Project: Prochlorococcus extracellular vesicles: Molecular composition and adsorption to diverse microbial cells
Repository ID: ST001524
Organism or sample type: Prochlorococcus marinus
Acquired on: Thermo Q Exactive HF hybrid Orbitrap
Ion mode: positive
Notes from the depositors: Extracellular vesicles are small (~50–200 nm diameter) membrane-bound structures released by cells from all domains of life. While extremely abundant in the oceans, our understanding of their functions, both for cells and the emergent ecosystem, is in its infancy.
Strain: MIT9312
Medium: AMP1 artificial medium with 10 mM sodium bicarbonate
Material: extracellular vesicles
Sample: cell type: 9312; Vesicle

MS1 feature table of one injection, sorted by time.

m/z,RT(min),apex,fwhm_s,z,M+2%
311.548,10.16,1.6e5,48,-,-
88.064,10.16,5.9e4,15,-,-
344.041,10.18,4.6e5,83,-,-
710.570,10.18,8.7e4,22,-,-
868.081,10.18,5.7e4,8,-,-
496.060,10.18,4.2e4,7,-,-
603.065,10.20,4.3e5,75,-,-
549.064,10.20,2.3e5,38,-,-
364.551,10.20,2.2e5,38,-,-
392.051,10.20,2.2e5,48,-,-
817.076,10.20,2.0e5,72,-,-
551.560,10.20,1.3e5,37,-,-
472.555,10.20,1.3e5,57,-,-
869.080,10.20,1.0e5,29,-,-
445.554,10.20,5.4e4,10,-,-
419.552,10.21,4.3e5,69,-,-
339.048,10.21,3.8e5,71,-,-
608.058,10.21,3.2e5,48,-,-
870.079,10.21,2.7e5,43,-,-
397.044,10.21,2.6e5,82,-,-
228.207,10.21,1.8e5,9,-,-
443.057,10.21,1.7e5,42,-,-
558.051,10.21,1.5e5,31,-,-
715.565,10.21,1.4e5,24,1,-
473.554,10.21,1.3e5,49,-,-
502.050,10.21,1.1e5,56,-,-
815.078,10.21,1.0e5,46,-,-
474.552,10.21,1.0e5,16,-,-
578.561,10.21,9.1e4,6,-,-
661.060,10.21,8.5e4,15,-,-
527.555,10.21,7.1e4,32,-,-
505.048,10.23,3.1e5,72,-,-
819.073,10.23,2.9e5,61,-,-
471.557,10.23,1.7e5,29,-,-
654.072,10.23,1.5e5,65,-,-
873.573,10.23,1.1e5,31,-,-
879.065,10.23,1.1e5,24,-,-
602.067,10.23,5.1e4,5,-,-
469.560,10.24,5.9e4,9,-,-
114.559,10.26,4.9e5,34,-,-
147.100,10.26,1.2e5,16,-,-
874.571,10.26,1.1e5,37,-,-
871.576,10.26,8.0e4,20,-,-
876.568,10.26,7.5e4,17,-,-
606.560,10.26,6.5e4,42,-,-
827.061,10.26,5.5e4,16,-,-
396.045,10.26,4.9e4,14,-,-
415.558,10.26,4.2e4,24,-,-
602.017,10.26,4.2e4,7,-,-
164.082,10.26,4.0e4,8,-,-
162.112,10.27,2.0e5,9,-,-
470.558,10.27,8.5e4,47,-,-
725.049,10.27,8.0e4,45,-,-
739.568,10.27,7.7e4,19,-,-
737.571,10.27,5.6e4,11,-,-
153.984,10.27,5.5e4,6,-,-
103.051,10.27,4.5e4,7,-,-
178.040,10.27,3.9e4,19,-,-
221.128,10.29,2.6e5,13,1,-
223.192,10.29,1.2e5,14,-,-
119.082,10.29,5.7e4,4,-,-
449.048,10.30,1.8e5,49,-,-
498.057,10.30,1.3e5,48,-,-
507.045,10.30,8.5e4,44,-,-
422.547,10.30,7.5e4,32,-,-
613.051,10.30,6.7e4,13,-,-
224.031,10.30,5.8e4,22,-,-
446.553,10.30,5.2e4,11,-,-
557.551,10.30,4.9e4,8,-,-
612.052,10.30,3.9e4,9,-,-
687.563,10.30,3.8e4,10,-,-
656.069,10.32,4.8e5,72,-,-
871.078,10.32,4.0e5,48,-,-
129.139,10.32,1.7e5,9,-,-
500.053,10.32,1.6e5,62,-,-
363.553,10.32,1.2e5,30,-,-
580.558,10.32,8.9e4,19,-,-
760.028,10.32,7.0e4,8,-,-
609.057,10.34,5.0e5,73,-,-
723.052,10.34,4.1e5,92,-,-
165.132,10.34,3.1e5,32,-,-
420.550,10.34,2.9e5,48,-,-
821.071,10.34,2.5e5,62,-,-
452.045,10.34,2.5e5,79,-,-
390.054,10.34,1.0e5,12,-,-
577.563,10.34,7.0e4,7,-,-
717.559,10.34,6.6e4,16,-,-
291.038,10.34,6.6e4,21,-,-
880.063,10.34,6.2e4,12,-,-
475.551,10.34,5.2e4,9,-,-
877.567,10.34,4.5e4,14,-,-
791.573,10.34,4.2e4,5,-,-
877.069,10.35,2.9e5,48,1,-
365.550,10.35,2.4e5,47,-,-
823.067,10.35,2.2e5,55,-,-
416.556,10.35,1.6e5,38,-,-
312.547,10.35,1.5e5,49,-,-
666.054,10.35,1.4e5,61,-,-
722.052,10.35,1.2e5,76,-,-
578.561,10.35,9.3e4,7,-,-
528.554,10.35,5.2e4,19,-,-
668.051,10.35,4.3e4,15,-,-
686.563,10.35,4.2e4,11,-,-
164.960,10.35,3.9e4,13,-,-
713.566,10.37,2.1e5,54,-,-
712.568,10.37,1.8e5,47,-,-
525.558,10.37,9.1e4,15,-,-
523.562,10.37,4.5e4,16,-,-
599.021,10.37,4.3e4,7,-,-
216.085,10.37,4.1e4,20,-,-
664.058,10.38,3.3e5,82,-,-
604.065,10.38,2.9e5,49,-,-
714.565,10.38,1.9e5,48,-,-
825.063,10.38,1.1e5,54,-,-
872.574,10.38,9.5e4,35,-,-
214.191,10.38,9.3e4,7,-,-
234.041,10.38,9.1e4,63,-,-
659.064,10.38,7.5e4,18,-,-
346.038,10.38,7.0e4,15,-,-
108.081,10.38,6.5e4,14,-,-
399.041,10.38,5.9e4,13,-,-
600.019,10.38,5.2e4,12,-,-
165.077,10.38,4.1e4,12,-,-
276.957,10.38,3.9e4,8,-,-
876.070,10.40,4.3e5,49,-,-
708.073,10.40,2.4e5,66,-,-
230.047,10.40,1.5e5,92,-,-
368.546,10.40,7.8e4,7,-,-
524.560,10.40,6.9e4,12,-,-
314.544,10.40,5.8e4,37,-,-
144.081,10.40,5.3e4,15,-,-
289.041,10.41,3.4e5,83,-,-
232.044,10.41,1.8e5,87,-,-
761.027,10.41,5.1e4,9,-,-
870.578,10.41,4.4e4,9,-,-
608.558,10.41,4.4e4,5,-,-
878.565,10.41,4.1e4,9,-,-
366.549,10.43,2.0e5,49,-,-
421.549,10.43,1.5e5,54,-,-
394.048,10.43,1.5e5,23,-,-
310.550,10.43,1.1e5,35,-,-
579.561,10.43,1.1e5,7,-,-
601.068,10.43,1.0e5,69,-,-
875.570,10.43,9.1e4,22,-,-
526.557,10.43,7.8e4,31,-,-
156.978,10.43,7.0e4,24,-,-
556.554,10.43,6.9e4,6,-,-
111.039,10.43,4.8e4,7,-,-
105.091,10.43,4.2e4,7,-,-
758.031,10.43,3.8e4,7,-,-
418.553,10.45,4.7e5,49,-,-
445.054,10.45,4.7e5,77,-,-
606.062,10.45,4.7e5,56,-,-
447.051,10.45,4.2e5,69,-,-
417.555,10.45,3.2e5,58,-,-
337.051,10.45,1.9e5,67,-,-
553.558,10.45,1.8e5,22,-,-
552.559,10.45,1.8e5,38,-,-
554.557,10.45,1.6e5,47,-,-
605.562,10.45,6.7e4,24,-,-
740.566,10.45,6.5e4,8,-,-
576.565,10.45,4.8e4,5,-,-
120.066,10.45,4.3e4,9,-,-
196.067,10.45,4.3e4,14,-,-
759.029,10.45,4.3e4,9,-,-
741.563,10.46,7.6e4,4,1,-
454.041,10.46,5.1e4,4,-,-
451.045,10.46,4.6e4,11,-,-
212.020,10.48,8.2e4,8,-,-
152.983,10.49,3.8e5,37,-,-
154.980,10.49,2.8e5,48,-,-
168.961,10.49,6.7e4,12,-,-
343.006,10.49,6.3e4,8,-,-
209.987,10.51,4.2e5,26,-,-
211.984,10.51,2.8e5,22,-,-
207.983,10.51,2.1e5,43,-,-
239.037,10.51,2.0e5,56,-,-
205.986,10.51,1.9e5,30,-,-
209.981,10.51,9.3e4,10,-,-
241.034,10.51,8.9e4,17,-,-
115.060,10.51,7.5e4,11,-,-
282.146,10.51,7.3e4,7,-,-
213.981,10.51,6.7e4,9,-,-
345.002,10.51,6.5e4,5,-,-
216.021,10.51,6.4e4,7,-,-
200.002,10.51,6.1e4,40,-,-
170.010,10.51,5.8e4,8,-,-
601.018,10.51,5.0e4,8,-,-
172.007,10.51,4.7e4,14,-,-
138.091,10.51,4.4e4,11,-,-
105.045,10.51,4.2e4,30,-,-
116.107,10.52,5.6e5,12,1,-
156.984,10.52,5.0e5,27,1,33
115.123,10.52,3.8e5,14,-,-
202.003,10.52,9.7e4,9,-,-
170.994,10.52,7.9e4,12,-,-
98.097,10.52,5.9e4,14,-,-
172.991,10.52,5.8e4,13,-,-
214.017,10.52,5.7e4,14,-,-
113.046,10.52,5.5e4,62,-,-
